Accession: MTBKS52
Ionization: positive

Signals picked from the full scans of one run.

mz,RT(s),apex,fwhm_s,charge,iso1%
114.965,93,1.1e1,5,-,-
201.955,93,3.6e1,8,-,-
291.957,93,2.2e1,5,-,-
263.962,94,2.3e1,6,-,-
410.032,94,7.1e0,5,-,-
111.008,94,3.0e1,8,-,-
263.956,94,2.5e1,6,-,-
335.948,94,2.4e1,3,-,-
169.017,96,1.1e1,3,-,-
382.000,96,9.6e0,3,-,-
487.037,96,7.1e0,6,-,-
148.068,96,9.4e0,4,-,-
145.049,97,6.1e0,2,-,-
150.069,97,5.1e0,5,-,-
111.012,98,1.2e1,5,-,-
484.110,98,1.0e1,6,-,-
263.000,98,9.9e0,6,-,-
259.966,98,1.0e1,6,-,-
143.031,98,8.1e0,4,-,-
131.053,98,7.1e0,3,-,-
117.939,99,1.4e1,5,-,-
287.979,99,1.0e1,3,-,-
153.038,99,9.1e0,5,-,-
130.966,100,3.2e1,11,-,-
275.993,100,2.2e1,4,-,-
211.963,102,2.6e1,5,-,-
568.137,102,9.1e0,4,-,-
172.996,102,6.1e0,4,-,-
348.075,103,2.9e1,7,-,-
114.974,103,1.6e1,7,-,-
256.964,103,1.6e1,5,-,-
156.964,104,6.1e0,9,-,-
143.961,105,2.1e1,7,-,-
170.082,106,3.0e1,5,-,-
111.968,106,6.5e0,4,-,-
148.059,106,1.4e1,6,-,-
189.037,106,6.3e0,3,-,-
121.067,107,3.3e1,6,-,-
102.056,107,1.2e1,4,-,-
115.963,107,1.1e1,5,-,-
124.050,108,3.3e1,5,-,-
121.064,108,2.7e1,5,-,-
614.142,108,7.1e0,3,-,-
516.129,108,1.5e1,4,-,-
360.138,108,1.0e1,5,-,-
128.951,109,3.4e1,12,-,-
698.060,109,1.5e1,3,-,-
278.562,109,1.4e1,4,-,-
568.125,109,1.1e1,3,-,-
106.049,109,1.0e1,4,-,-
331.065,109,9.1e0,4,-,-
229.156,109,4.3e1,12,-,-
323.581,109,1.9e1,4,-,-
343.992,110,1.8e1,4,-,-
117.933,110,1.6e1,6,-,-
344.996,110,1.1e1,4,-,-
104.109,110,9.1e0,3,-,-
115.967,110,8.1e0,4,-,-
241.154,112,3.5e1,18,-,-
298.564,113,4.7e1,5,2,29
119.052,113,4.0e1,3,-,-
215.976,113,1.8e1,3,-,-
539.139,113,1.1e1,5,-,-
409.088,113,3.4e1,4,-,-
290.982,113,3.3e1,3,-,-
362.009,113,1.5e1,3,-,-
152.054,114,4.5e1,3,-,-
213.981,114,2.8e1,5,-,-
275.567,114,2.1e1,7,-,-
269.159,114,3.7e1,3,-,-
219.139,114,1.8e1,7,-,-
111.020,114,1.6e1,4,-,-
188.996,114,1.3e1,5,-,-
260.162,115,1.5e1,4,-,-
247.124,115,2.2e1,3,-,-
199.944,115,1.8e1,2,-,-
381.077,115,9.1e0,4,-,-
117.928,115,7.2e0,4,-,-
233.150,116,2.2e1,3,-,-
158.005,116,1.9e1,5,-,-
159.026,116,1.2e1,6,-,-
111.022,117,9.9e0,4,-,-
116.066,117,7.1e0,6,-,-
193.926,117,7.1e0,2,-,-
449.226,118,1.1e1,3,-,-
115.968,119,7.1e0,4,-,-
112.959,119,7.9e0,4,-,-
148.058,119,7.1e0,3,-,-
229.153,120,2.9e1,8,-,-
143.958,121,1.4e1,9,-,-
159.964,121,9.1e0,3,-,-
128.952,121,4.2e1,2,-,-
130.964,122,4.4e1,7,-,-
348.065,122,1.3e1,4,-,-
104.108,122,7.7e0,3,-,-
116.071,122,1.3e1,5,-,-
159.961,123,7.1e0,3,-,-
133.108,123,3.6e1,3,-,-
148.064,123,8.1e0,4,-,-
143.114,125,7.1e0,4,-,-
322.082,126,1.2e1,6,-,-
139.968,126,9.1e0,5,-,-
156.977,126,1.0e1,5,-,-
153.015,127,7.9e0,3,-,-
130.051,127,7.1e0,6,-,-
186.955,128,2.7e1,3,-,-
306.033,129,8.1e0,2,-,-
102.009,129,6.8e0,9,-,-
182.964,130,1.2e1,5,-,-
123.044,130,1.2e1,4,-,-
275.997,130,7.1e0,6,-,-
114.970,130,1.9e1,6,-,-
102.015,130,1.0e1,18,-,-
156.969,130,9.1e0,3,-,-
114.055,131,8.1e0,4,-,-
139.030,131,7.0e0,3,-,-
203.085,132,1.7e1,2,-,-
100.508,132,1.0e1,9,-,-
158.002,132,2.0e1,6,-,-
568.118,132,1.5e1,4,-,-
112.963,132,1.3e1,3,-,-
241.890,133,1.1e1,6,-,-
574.116,134,8.1e0,4,-,-
158.005,134,2.4e1,8,-,-
269.108,135,1.4e1,3,-,-
143.957,135,1.1e1,5,-,-
275.888,135,8.1e0,6,-,-
131.960,135,7.9e0,3,-,-
130.052,136,8.2e0,6,-,-
140.049,138,1.4e1,4,-,-
130.046,138,5.9e0,5,-,-
356.019,139,2.2e1,5,-,-
109.029,139,1.2e1,4,-,-
286.149,139,8.1e0,4,-,-
142.961,139,6.1e0,3,-,-
159.960,140,1.2e1,5,-,-
110.018,140,7.0e0,5,-,-
140.957,141,8.1e0,3,-,-
202.958,141,5.2e0,3,-,-
374.107,142,1.9e1,2,-,-
159.965,142,1.7e1,5,-,-
145.930,142,1.9e1,9,-,-
202.951,142,5.2e0,7,-,-
114.975,143,1.3e1,10,-,-
120.081,143,7.1e0,4,-,-
182.963,143,6.1e0,3,-,-
117.935,144,1.4e1,10,-,-
120.074,145,6.1e0,3,-,-
184.990,146,6.1e0,6,-,-
169.052,147,1.3e1,3,-,-
156.968,147,9.9e0,4,-,-
187.955,147,7.1e0,5,-,-
186.955,148,3.6e1,8,-,-
143.963,150,1.1e1,5,-,-
318.195,150,6.1e0,5,-,-
304.148,151,1.2e1,3,-,-
141.960,151,4.9e1,19,-,-
154.988,151,9.8e0,4,-,-
112.961,152,1.4e1,7,-,-
169.977,152,1.1e1,4,-,-
180.085,152,1.1e1,5,-,-
100.511,152,8.1e0,4,-,-
111.019,153,2.6e1,22,-,-
130.008,153,1.2e1,8,-,-
186.955,154,4.3e1,5,-,-
112.957,155,1.5e1,4,-,-
145.930,155,1.8e1,6,-,-
185.985,155,6.1e0,7,-,-
158.006,157,2.4e1,4,-,-
745.353,157,6.1e0,6,-,-
184.981,157,5.9e0,5,-,-
158.002,157,2.8e1,4,-,-
139.028,157,7.1e0,4,-,-
308.089,159,3.3e1,4,-,-
203.139,159,3.5e1,3,-,-
382.167,160,1.5e1,2,-,-
157.128,160,6.1e0,4,-,-
149.953,160,5.1e0,4,-,-
139.041,160,7.1e0,3,-,-
145.931,162,2.2e1,6,-,-
158.008,163,2.5e1,4,-,-
405.155,163,1.3e1,5,-,-
406.161,163,7.1e0,2,-,-
111.983,164,1.5e1,5,-,-
117.937,164,1.1e1,6,-,-
186.958,164,4.0e1,19,-,-
100.508,164,8.1e0,7,-,-
116.975,165,6.1e0,6,-,-
169.973,165,9.0e0,7,-,-
360.201,165,7.1e0,4,-,-
331.001,167,2.4e1,4,-,-
114.974,167,1.5e1,6,-,-
112.018,167,1.0e1,9,-,-
129.954,168,6.1e0,4,-,-
100.506,169,7.1e0,2,-,-
112.959,169,2.2e1,13,-,-
114.969,169,1.8e1,6,-,-
130.054,169,6.1e0,9,-,-
159.967,170,1.5e1,7,-,-
169.998,171,6.1e0,4,-,-
132.099,171,2.5e1,3,-,-
289.961,171,6.1e0,4,-,-
159.028,172,1.4e1,4,-,-
258.892,173,7.5e0,5,-,-
100.504,174,6.1e0,4,-,-
158.004,174,3.1e1,35,-,-
112.015,174,1.1e1,7,-,-
117.938,175,1.2e1,3,-,-
130.007,175,1.1e1,2,-,-
143.040,176,1.0e1,3,-,-
110.020,177,9.1e0,6,-,-
171.993,177,6.1e0,3,-,-
241.883,177,7.1e0,5,-,-
229.159,178,1.5e1,6,-,-
145.932,179,2.0e1,4,-,-
116.077,179,6.1e0,5,-,-
139.022,180,6.1e0,6,-,-
146.065,182,1.5e1,3,-,-
130.007,182,1.4e1,4,-,-
115.967,183,1.9e1,6,-,-
111.972,183,1.5e1,2,-,-
169.975,183,1.1e1,4,-,-
100.509,183,1.1e1,12,-,-
140.969,183,6.1e0,4,-,-
206.047,184,1.0e1,3,-,-
102.090,184,6.1e0,3,-,-
139.026,185,1.0e1,4,-,-
154.992,185,1.1e1,2,-,-
231.171,186,2.9e1,4,-,-
111.981,186,1.5e1,3,-,-
253.121,186,2.8e1,3,-,-
186.957,187,4.9e1,10,-,-
141.962,187,4.4e1,13,-,-
116.070,187,9.4e0,5,-,-
115.969,187,1.6e1,3,-,-
100.505,187,8.1e0,6,-,-
159.962,189,9.1e0,5,-,-
115.965,190,1.4e1,4,-,-
186.959,191,3.8e1,4,-,-
158.001,191,2.8e1,10,-,-
171.993,191,7.8e0,4,-,-
145.935,191,1.9e1,8,-,-
102.021,192,1.1e1,4,-,-
182.972,192,7.6e0,4,-,-
139.018,192,5.2e0,4,-,-
141.958,193,4.4e1,5,-,-
195.922,193,7.1e0,2,-,-
438.139,194,1.0e1,4,-,-
112.015,195,1.1e1,5,-,-
114.971,195,1.3e1,3,-,-
130.009,195,1.2e1,13,-,-
743.177,195,1.2e1,3,-,-
169.978,197,1.4e1,3,-,-
117.941,199,1.3e1,4,-,-
116.980,199,5.1e0,9,-,-
186.957,199,4.8e1,10,-,-
149.960,199,8.0e0,4,-,-
743.208,199,5.1e0,4,-,-
169.982,200,1.2e1,5,-,-
112.965,201,1.2e1,4,-,-
112.957,202,1.8e1,7,-,-
117.960,202,9.1e0,4,-,-
141.960,203,4.6e1,28,-,-
117.937,203,1.4e1,6,-,-
143.957,204,1.2e1,4,-,-
111.021,205,3.3e1,5,-,-
158.004,205,2.8e1,8,-,-
145.928,205,2.1e1,5,-,-
184.981,205,1.0e1,5,-,-
115.077,205,6.1e0,4,-,-
100.510,206,1.2e1,7,-,-
115.964,207,1.7e1,11,-,-
130.006,208,1.3e1,5,-,-
110.018,208,1.7e1,5,-,-
102.014,208,1.2e1,5,-,-
112.015,210,1.1e1,4,-,-
100.511,210,9.3e0,11,-,-
611.164,211,3.7e1,4,-,-
130.010,211,2.1e1,2,-,-
611.157,211,4.5e1,3,-,-
112.019,213,1.0e1,6,-,-
594.786,213,9.1e0,4,-,-
378.051,213,8.1e0,3,-,-
127.077,214,1.8e1,2,-,-
130.004,214,1.0e1,3,-,-
437.168,215,1.3e1,3,-,-
743.194,215,8.1e0,3,-,-
241.881,215,6.1e0,4,-,-
158.002,215,3.6e1,6,-,-
258.893,215,6.1e0,7,-,-
634.057,217,4.5e1,3,-,-
102.015,217,1.5e1,5,-,-
338.544,217,2.7e1,4,-,-
609.092,217,1.4e1,3,-,-
130.158,218,2.0e1,2,-,-
130.011,218,1.0e1,3,-,-
142.964,219,7.5e0,7,-,-
126.954,219,6.9e0,5,-,-
186.959,219,3.9e1,12,-,-
501.116,219,1.8e1,2,-,-
117.955,219,6.1e0,3,-,-
728.213,221,1.2e1,2,-,-
171.995,221,1.3e1,4,-,-
438.151,221,6.1e0,3,-,-
467.108,222,2.9e1,3,-,-
145.936,222,1.8e1,4,-,-
241.888,224,7.1e0,3,-,-
110.018,225,1.4e1,6,-,-
143.957,225,1.1e1,7,-,-
186.957,226,3.4e1,10,-,-
112.015,226,1.8e1,4,-,-
115.965,226,1.1e1,3,-,-
634.554,228,3.1e1,3,-,-
452.156,228,2.2e1,5,-,-
338.548,228,4.9e1,3,2,40
461.108,228,1.8e1,6,-,-
607.113,228,1.6e1,4,-,-
564.144,229,4.7e1,3,-,-
1216.209,229,3.9e1,4,-,-
924.630,229,2.8e1,3,1,62
1794.345,229,2.8e1,4,-,-
581.705,229,2.1e1,3,-,-
565.127,229,1.2e1,3,-,-
685.066,229,1.0e1,3,-,-
725.071,229,8.1e0,4,-,-
604.137,229,1.6e1,6,-,-
629.142,229,1.1e1,6,-,-
112.956,230,1.3e1,8,-,-
100.509,230,1.1e1,4,-,-
141.962,231,3.4e1,7,-,-
112.018,231,1.7e1,5,-,-
115.967,231,1.3e1,6,-,-
111.986,231,1.6e1,7,-,-
112.014,231,1.0e1,6,-,-
619.097,232,1.8e1,5,-,-
634.549,232,1.4e1,3,-,-
154.997,232,1.2e1,5,-,-
600.095,233,3.3e1,2,-,-
592.109,234,3.1e1,2,-,-
593.613,234,7.1e0,2,-,-
407.169,235,1.9e1,4,-,-
177.057,235,1.4e1,3,-,-
156.969,235,1.0e1,4,-,-
1244.250,235,8.1e0,3,-,-
385.131,236,1.3e1,4,-,-
544.017,236,1.1e1,6,-,-
633.144,236,3.3e1,4,-,-
663.058,236,2.5e1,4,-,-
696.067,236,7.2e0,3,-,-
333.035,237,1.8e1,5,-,-
115.967,238,2.0e1,11,-,-
186.959,240,4.4e1,5,-,-
158.000,240,2.3e1,7,-,-
100.507,240,1.0e1,5,-,-
102.014,240,1.5e1,6,-,-
111.018,241,3.1e1,3,-,-
112.014,241,1.9e1,5,-,-
191.146,242,1.6e1,4,-,-
114.969,242,1.4e1,4,-,-
141.960,242,4.4e1,21,-,-
111.987,242,1.7e1,4,-,-
126.959,242,8.1e0,7,-,-
110.017,243,1.5e1,9,-,-
159.970,243,9.1e0,5,-,-
100.511,243,7.8e0,8,-,-
1185.206,244,4.9e1,4,-,-
330.546,244,4.5e1,3,-,-
331.553,244,1.9e1,3,-,-
280.034,244,1.6e1,5,-,-
592.611,245,4.1e1,3,-,-
566.717,245,3.4e1,4,-,-
620.071,245,2.1e1,5,-,-
613.153,245,1.6e1,4,-,-
727.209,246,4.5e1,5,-,-
612.168,247,3.1e1,5,-,-
293.070,247,4.9e1,4,-,-
431.096,248,3.9e1,2,-,-
102.012,248,1.0e1,5,-,-
111.018,248,2.8e1,5,-,-
156.987,248,9.1e0,4,-,-
112.015,249,1.9e1,6,-,-
581.145,249,1.8e1,3,-,-
447.091,249,1.5e1,3,-,-
151.043,249,3.7e1,4,-,-
588.159,250,1.6e1,3,-,-
143.956,250,1.2e1,5,-,-
619.062,250,4.2e1,5,-,-
592.105,250,3.8e1,4,-,-
591.595,250,2.2e1,3,-,-
956.119,250,1.9e1,4,-,-
902.122,250,6.1e0,3,-,-
619.073,251,4.8e1,5,-,-
664.066,251,3.4e1,5,-,-
659.085,251,1.8e1,4,-,-
115.961,251,1.3e1,4,-,-
604.099,251,7.1e0,4,-,-
156.970,251,1.0e1,4,-,-
331.554,252,1.3e1,4,-,-
169.979,253,1.6e1,9,-,-
111.021,254,3.9e1,38,-,-
